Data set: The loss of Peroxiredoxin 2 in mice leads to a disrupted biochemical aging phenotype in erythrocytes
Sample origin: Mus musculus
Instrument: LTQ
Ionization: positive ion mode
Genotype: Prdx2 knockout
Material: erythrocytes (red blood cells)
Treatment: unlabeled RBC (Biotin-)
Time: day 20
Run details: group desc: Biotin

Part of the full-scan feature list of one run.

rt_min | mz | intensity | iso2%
5.56 | 385.4 | 5.0e4 | -
5.56 | 339.3 | 4.4e4 | -
5.56 | 366.2 | 4.4e4 | -
5.56 | 327.6 | 2.9e4 | -
5.56 | 244.2 | 2.7e4 | -
5.56 | 365.3 | 1.8e4 | -
5.56 | 907.9 | 1.8e4 | -
5.56 | 690.5 | 1.7e4 | -
5.56 | 646.1 | 1.6e4 | -
5.56 | 741.5 | 1.2e4 | -
5.56 | 248.2 | 1.0e4 | -
5.56 | 424.3 | 6.0e4 | -
5.56 | 888.1 | 2.8e4 | -
5.56 | 564.4 | 2.6e4 | -
5.56 | 488.2 | 1.4e4 | -
5.56 | 709.2 | 1.3e4 | -
5.56 | 631.5 | 1.2e4 | -
5.57 | 328.2 | 6.6e4 | -
5.57 | 665.5 | 4.9e4 | -
5.57 | 578.3 | 4.7e4 | -
5.57 | 869.7 | 4.1e4 | -
5.57 | 293.2 | 2.9e4 | -
5.57 | 878.1 | 2.8e4 | -
5.57 | 667.5 | 2.4e4 | -
5.57 | 189.2 | 1.9e4 | -
5.57 | 591.5 | 1.3e4 | -
5.57 | 721.5 | 1.2e4 | -
5.57 | 558.2 | 2.8e4 | -
5.57 | 508.2 | 2.3e4 | -
5.57 | 638.5 | 2.3e4 | -
5.57 | 664.5 | 2.1e4 | -
5.57 | 864.4 | 1.7e4 | -
5.57 | 740.4 | 1.4e4 | -
5.57 | 805.0 | 1.3e4 | -
5.57 | 144.4 | 8.2e3 | -
5.58 | 506.2 | 4.9e4 | -
5.58 | 688.5 | 2.3e4 | -
5.58 | 807.5 | 1.8e4 | -
5.58 | 118.2 | 1.1e4 | -
5.58 | 696.2 | 1.0e4 | -
5.58 | 296.1 | 1.0e4 | -
5.58 | 607.5 | 7.2e3 | -
5.59 | 502.4 | 6.7e4 | -
5.59 | 666.4 | 3.0e4 | -
5.59 | 351.4 | 2.4e4 | -
5.59 | 800.3 | 1.6e4 | -
5.59 | 699.5 | 1.3e4 | -
5.59 | 609.4 | 1.1e4 | -
5.59 | 574.5 | 9.6e3 | -
5.59 | 336.6 | 3.9e4 | -
5.59 | 556.2 | 3.8e4 | -
5.59 | 165.0 | 3.2e4 | -
5.59 | 260.1 | 1.6e4 | -
5.59 | 646.7 | 1.5e4 | -
5.59 | 163.2 | 1.5e4 | -
5.59 | 176.0 | 1.1e4 | -
5.59 | 116.2 | 7.4e3 | -
5.60 | 679.5 | 4.6e4 | -
5.60 | 478.0 | 3.6e4 | -
5.60 | 671.1 | 6.9e3 | -
5.61 | 704.4 | 4.5e4 | -
5.61 | 409.8 | 2.7e4 | -
5.61 | 160.3 | 2.2e4 | -
5.61 | 342.2 | 2.1e4 | -
5.61 | 494.2 | 2.0e4 | -
5.61 | 706.6 | 2.0e4 | -
5.61 | 647.4 | 1.9e4 | -
5.61 | 714.6 | 1.2e4 | -
5.61 | 429.7 | 1.1e4 | -
5.61 | 802.6 | 9.5e3 | -
5.61 | 191.2 | 9.2e3 | -
5.61 | 905.3 | 8.5e3 | -
5.61 | 412.2 | 5.5e4 | -
5.61 | 808.5 | 4.5e4 | -
5.61 | 792.4 | 3.2e4 | -
5.61 | 683.2 | 2.7e4 | -
5.61 | 344.3 | 2.5e4 | -
5.61 | 164.2 | 1.8e4 | -
5.61 | 826.5 | 1.7e4 | -
5.61 | 791.6 | 1.6e4 | -
5.61 | 763.6 | 1.6e4 | -
5.61 | 722.0 | 1.5e4 | -
5.61 | 841.0 | 1.4e4 | -
5.61 | 493.2 | 1.1e4 | -
5.62 | 410.3 | 3.0e4 | -
5.62 | 660.4 | 2.1e4 | -
5.62 | 294.4 | 1.9e4 | -
5.62 | 253.1 | 1.1e4 | -
5.63 | 453.4 | 5.3e4 | -
5.63 | 877.4 | 2.5e4 | -
5.63 | 695.7 | 2.3e4 | -
5.63 | 853.4 | 2.3e4 | -
5.63 | 903.3 | 2.1e4 | -
5.63 | 524.2 | 1.9e4 | -
5.63 | 852.4 | 1.4e4 | -
5.63 | 876.4 | 1.1e4 | -
5.63 | 572.0 | 1.1e4 | -
5.63 | 536.0 | 7.7e3 | -
5.63 | 497.3 | 5.8e4 | -
5.63 | 725.8 | 5.5e4 | -
5.63 | 894.4 | 5.3e4 | -
5.63 | 539.6 | 3.9e4 | -
5.63 | 541.2 | 2.6e4 | -
5.63 | 568.0 | 2.1e4 | -
5.63 | 610.2 | 2.1e4 | -
5.63 | 298.4 | 1.9e4 | -
5.63 | 718.8 | 1.8e4 | -
5.63 | 570.5 | 1.8e4 | -
5.63 | 474.3 | 1.5e4 | -
5.63 | 702.7 | 1.2e4 | -
5.63 | 214.2 | 1.1e4 | -
5.63 | 221.2 | 1.1e4 | -
5.63 | 903.8 | 1.1e4 | -
5.63 | 421.8 | 1.1e4 | -
5.63 | 538.2 | 1.0e4 | -
5.63 | 919.8 | 7.9e3 | -
5.64 | 438.4 | 6.1e4 | -
5.64 | 477.4 | 4.7e4 | -
5.64 | 890.0 | 4.6e4 | -
5.64 | 914.4 | 4.3e4 | -
5.64 | 259.2 | 1.9e4 | -
5.64 | 785.8 | 1.6e4 | -
5.64 | 591.5 | 1.4e4 | -
5.64 | 593.3 | 1.2e4 | -
5.64 | 577.8 | 1.2e4 | -
5.64 | 913.5 | 1.2e4 | -
5.64 | 144.2 | 7.7e3 | -
5.64 | 115.1 | 7.1e3 | -
5.64 | 754.8 | 5.2e4 | -
5.64 | 888.4 | 3.4e4 | -
5.64 | 540.0 | 2.5e4 | -
5.64 | 532.3 | 2.5e4 | -
5.64 | 434.0 | 2.1e4 | -
5.64 | 149.1 | 1.8e4 | -
5.64 | 708.5 | 1.8e4 | -
5.64 | 644.6 | 1.1e4 | -
5.64 | 700.2 | 9.9e3 | -
5.65 | 256.3 | 4.2e4 | -
5.65 | 182.2 | 2.7e4 | -
5.65 | 188.1 | 1.9e4 | -
5.65 | 191.0 | 9.7e3 | -
5.65 | 543.4 | 7.8e3 | -
5.66 | 411.9 | 3.7e4 | -
5.66 | 306.2 | 3.5e4 | -
5.66 | 313.2 | 2.5e4 | -
5.66 | 443.4 | 2.3e4 | -
5.66 | 326.4 | 1.7e4 | -
5.66 | 218.1 | 1.7e4 | -
5.66 | 830.5 | 1.6e4 | -
5.66 | 349.3 | 1.5e4 | -
5.66 | 809.3 | 1.4e4 | -
5.66 | 295.2 | 1.3e4 | -
5.66 | 673.0 | 1.1e4 | -
5.66 | 503.1 | 8.1e3 | -
5.66 | 755.7 | 4.5e4 | -
5.66 | 737.6 | 3.8e4 | -
5.66 | 678.6 | 3.3e4 | -
5.66 | 683.1 | 2.8e4 | -
5.66 | 350.2 | 2.7e4 | -
5.66 | 327.3 | 2.3e4 | -
5.66 | 363.3 | 2.3e4 | -
5.66 | 879.6 | 1.7e4 | -
5.66 | 501.4 | 1.7e4 | -
5.66 | 314.2 | 1.4e4 | -
5.66 | 696.8 | 1.4e4 | -
5.66 | 888.1 | 1.2e4 | -
5.66 | 238.2 | 1.1e4 | -
5.66 | 176.0 | 9.1e3 | -
5.67 | 770.5 | 5.8e4 | -
5.67 | 492.3 | 3.5e4 | -
5.67 | 678.4 | 2.7e4 | -
5.67 | 239.2 | 2.3e4 | -
5.67 | 493.2 | 1.9e4 | -
5.67 | 790.5 | 1.5e4 | -
5.67 | 189.1 | 1.4e4 | -
5.67 | 288.3 | 1.3e4 | -
5.67 | 466.3 | 1.1e4 | -
5.67 | 671.5 | 1.0e4 | -
5.67 | 918.0 | 7.1e3 | -
5.68 | 282.3 | 3.2e4 | -
5.68 | 524.4 | 2.4e4 | -
5.68 | 335.3 | 2.1e4 | -
5.68 | 750.2 | 1.8e4 | -
5.68 | 298.2 | 1.8e4 | -
5.68 | 600.4 | 1.4e4 | -
5.68 | 480.2 | 1.3e4 | -
5.68 | 767.6 | 1.3e4 | -
5.68 | 428.2 | 1.2e4 | -
5.68 | 259.2 | 1.2e4 | -
5.68 | 478.5 | 1.1e4 | -
5.68 | 714.2 | 1.0e4 | -
5.68 | 309.5 | 9.8e3 | -
5.68 | 430.3 | 9.0e3 | -
5.68 | 520.2 | 7.9e3 | -
5.68 | 558.2 | 2.8e4 | -
5.68 | 312.8 | 2.5e4 | -
5.68 | 850.4 | 2.5e4 | -
5.68 | 375.2 | 1.9e4 | -
5.68 | 861.7 | 1.6e4 | -
5.68 | 758.2 | 1.5e4 | -
5.68 | 676.4 | 1.5e4 | -
5.68 | 630.6 | 1.3e4 | -
5.68 | 778.3 | 1.1e4 | -
5.68 | 652.6 | 1.1e4 | -
5.68 | 358.2 | 1.0e4 | -
5.68 | 872.5 | 7.8e3 | -
5.68 | 487.1 | 7.4e3 | -
5.69 | 771.5 | 4.2e4 | -
5.69 | 773.5 | 2.5e4 | -
5.69 | 412.8 | 1.8e4 | -
5.69 | 465.3 | 1.6e4 | -
5.69 | 416.5 | 1.5e4 | -
5.69 | 802.8 | 1.5e4 | -
5.69 | 134.4 | 1.3e4 | -
5.69 | 665.6 | 1.1e4 | -
5.69 | 281.4 | 8.9e3 | -
5.69 | 449.5 | 8.8e3 | -
5.69 | 804.5 | 8.7e3 | -
5.70 | 763.5 | 5.9e4 | -
5.70 | 508.2 | 3.4e4 | -
5.70 | 767.1 | 2.6e4 | -
5.70 | 751.7 | 1.9e4 | -
5.70 | 436.8 | 9.7e3 | -
5.70 | 657.4 | 9.3e3 | -
5.71 | 809.8 | 3.2e4 | -
5.71 | 718.4 | 1.8e4 | -
5.71 | 716.3 | 1.4e4 | -
5.71 | 592.3 | 1.2e4 | -
5.71 | 366.3 | 1.1e4 | -
5.71 | 869.4 | 9.5e3 | -
5.71 | 791.0 | 7.9e3 | -
5.71 | 698.6 | 6.7e3 | -
5.71 | 785.5 | 2.6e4 | -
5.71 | 766.4 | 2.6e4 | -
5.71 | 455.4 | 2.5e4 | -
5.71 | 220.2 | 1.2e4 | -
5.71 | 158.2 | 1.2e4 | -
5.71 | 845.9 | 1.0e4 | -
5.71 | 334.3 | 1.0e4 | -
5.71 | 137.2 | 9.8e3 | -
5.72 | 320.3 | 1.7e4 | -
5.72 | 381.4 | 1.5e4 | -
5.72 | 267.2 | 8.5e3 | -
5.73 | 310.4 | 2.4e4 | -
5.73 | 628.4 | 2.0e4 | -
5.73 | 887.8 | 1.6e4 | -
5.73 | 406.5 | 1.4e4 | -
5.73 | 303.2 | 1.1e4 | -
5.73 | 252.2 | 7.8e3 | -
5.73 | 795.6 | 3.7e4 | -
5.73 | 342.3 | 1.2e4 | -
5.73 | 170.1 | 1.1e4 | -
5.73 | 553.4 | 8.8e3 | -
5.73 | 293.3 | 8.0e3 | -
5.73 | 683.6 | 6.9e3 | -
5.74 | 540.4 | 2.3e4 | -
5.74 | 801.6 | 2.3e4 | -
5.74 | 427.3 | 1.8e4 | -
5.74 | 704.6 | 1.7e4 | -
5.74 | 331.4 | 1.4e4 | -
5.74 | 374.1 | 1.4e4 | -
5.74 | 289.2 | 1.1e4 | -
5.74 | 296.2 | 1.1e4 | -
5.74 | 691.1 | 1.1e4 | -
5.74 | 247.1 | 1.1e4 | -
5.74 | 939.4 | 6.9e3 | -
5.74 | 399.2 | 5.3e4 | -
5.74 | 482.2 | 5.1e4 | -
5.74 | 496.3 | 3.8e4 | -
5.74 | 501.6 | 3.5e4 | -
5.74 | 780.5 | 3.4e4 | -
5.74 | 779.6 | 2.7e4 | -
5.74 | 802.5 | 2.6e4 | -
5.74 | 860.7 | 1.8e4 | -
5.74 | 242.2 | 1.1e4 | -
5.74 | 903.6 | 1.1e4 | -
5.74 | 146.1 | 1.0e4 | -
5.74 | 577.3 | 8.9e3 | -
5.74 | 892.7 | 8.8e3 | -
5.75 | 818.6 | 5.4e4 | -
5.75 | 796.5 | 4.0e4 | -
5.75 | 457.4 | 3.3e4 | -
5.75 | 452.3 | 2.7e4 | -
5.75 | 776.7 | 1.9e4 | -
5.75 | 849.9 | 1.9e4 | -
5.75 | 862.2 | 1.8e4 | -
5.75 | 286.2 | 1.4e4 | -
5.75 | 340.4 | 1.3e4 | -
5.75 | 858.4 | 1.3e4 | -
5.75 | 656.4 | 1.3e4 | -
5.75 | 703.5 | 1.1e4 | -
5.75 | 118.2 | 1.1e4 | -
5.75 | 722.2 | 9.1e3 | -
5.75 | 291.5 | 8.3e3 | -
5.75 | 740.4 | 8.2e3 | -
5.76 | 411.4 | 4.8e4 | -
5.76 | 204.2 | 4.3e4 | -
5.76 | 797.6 | 3.4e4 | -
5.76 | 755.4 | 3.1e4 | -
5.76 | 825.4 | 2.0e4 | -
5.76 | 719.5 | 1.6e4 | -
5.76 | 216.2 | 1.4e4 | -
5.76 | 888.3 | 1.4e4 | -
5.76 | 778.9 | 1.2e4 | -
5.76 | 718.1 | 1.0e4 | -
5.76 | 514.2 | 1.0e4 | -
5.76 | 430.2 | 9.9e3 | -
5.77 | 681.7 | 4.3e4 | -
5.77 | 800.6 | 3.4e4 | -
5.77 | 798.6 | 2.9e4 | -
5.77 | 208.2 | 2.4e4 | -
5.77 | 388.3 | 2.1e4 | -
5.77 | 245.2 | 1.8e4 | -
5.77 | 231.1 | 1.6e4 | -
5.77 | 228.3 | 1.5e4 | -
5.77 | 153.2 | 1.4e4 | -
5.77 | 680.6 | 1.3e4 | -
5.77 | 775.9 | 1.3e4 | -
5.77 | 904.5 | 1.3e4 | -
5.77 | 225.1 | 1.1e4 | -
5.77 | 725.3 | 1.1e4 | -
5.77 | 495.8 | 1.1e4 | -
5.77 | 823.6 | 1.0e4 | -
5.77 | 437.4 | 7.0e3 | -
5.77 | 842.0 | 3.6e4 | -
5.77 | 364.2 | 3.3e4 | -
5.77 | 365.3 | 2.0e4 | -
5.77 | 705.7 | 2.0e4 | -
5.77 | 423.2 | 1.7e4 | -
5.77 | 523.7 | 1.3e4 | -
5.77 | 863.2 | 1.3e4 | -
5.77 | 512.4 | 1.1e4 | -
5.77 | 600.1 | 1.1e4 | -
5.77 | 222.3 | 9.2e3 | -
5.77 | 335.2 | 8.0e3 | -
5.78 | 344.0 | 4.8e4 | -
5.78 | 824.6 | 4.3e4 | -
5.78 | 202.1 | 3.6e4 | -
5.78 | 192.2 | 1.5e4 | -
5.78 | 349.3 | 1.5e4 | -
5.78 | 859.2 | 1.4e4 | -
5.78 | 412.6 | 1.4e4 | -
5.78 | 844.4 | 1.3e4 | -
5.78 | 587.2 | 1.3e4 | -
5.79 | 754.4 | 5.0e4 | -
5.79 | 369.4 | 4.6e4 | -
5.79 | 386.2 | 3.0e4 | -
5.79 | 343.3 | 3.0e4 | -
5.79 | 433.3 | 1.7e4 | -
5.79 | 290.2 | 1.2e4 | -
5.79 | 673.9 | 1.0e4 | -
5.79 | 901.6 | 8.8e3 | -
5.79 | 467.2 | 5.4e4 | -
5.79 | 345.0 | 2.4e4 | -
5.79 | 481.4 | 1.5e4 | -
5.79 | 805.5 | 1.2e4 | -
5.79 | 865.8 | 1.1e4 | -
5.79 | 828.1 | 1.1e4 | -
5.79 | 460.3 | 8.0e3 | -
5.80 | 526.1 | 6.3e4 | -
5.80 | 584.1 | 2.9e4 | -
5.80 | 870.8 | 2.1e4 | -
5.80 | 288.1 | 1.9e4 | -
5.80 | 854.5 | 1.8e4 | -
5.80 | 780.2 | 1.7e4 | -
5.80 | 309.3 | 1.4e4 | -
5.80 | 221.2 | 1.3e4 | -
5.80 | 520.4 | 1.1e4 | -
5.80 | 804.5 | 8.9e3 | -
5.80 | 305.2 | 8.7e3 | -
5.81 | 411.9 | 4.1e4 | -
5.81 | 837.2 | 1.6e4 | -
5.81 | 875.2 | 1.6e4 | -
5.81 | 466.3 | 9.5e3 | -
5.81 | 682.9 | 9.3e3 | -
5.81 | 672.3 | 2.7e4 | -
5.81 | 888.4 | 2.1e4 | -
5.81 | 337.1 | 1.6e4 | -
5.81 | 250.1 | 1.2e4 | -
5.81 | 674.4 | 1.1e4 | -
5.81 | 845.4 | 9.4e3 | -
5.81 | 529.3 | 9.0e3 | -
5.82 | 300.2 | 2.0e4 | -
5.82 | 252.2 | 8.2e3 | -
5.82 | 473.4 | 8.0e3 | -
5.82 | 617.6 | 7.7e3 | -
5.82 | 683.4 | 7.2e3 | -
5.83 | 186.2 | 2.7e4 | -
5.83 | 532.2 | 2.2e4 | -
5.83 | 174.2 | 1.9e4 | -
5.83 | 733.4 | 1.6e4 | -
5.83 | 707.3 | 1.2e4 | -
5.83 | 317.9 | 1.2e4 | -
5.83 | 735.3 | 1.1e4 | -
5.83 | 507.4 | 8.4e3 | -
5.83 | 854.3 | 2.5e4 | -
5.83 | 477.5 | 1.8e4 | -
5.83 | 214.2 | 1.6e4 | -
5.83 | 585.1 | 1.4e4 | -
5.83 | 312.3 | 1.4e4 | -
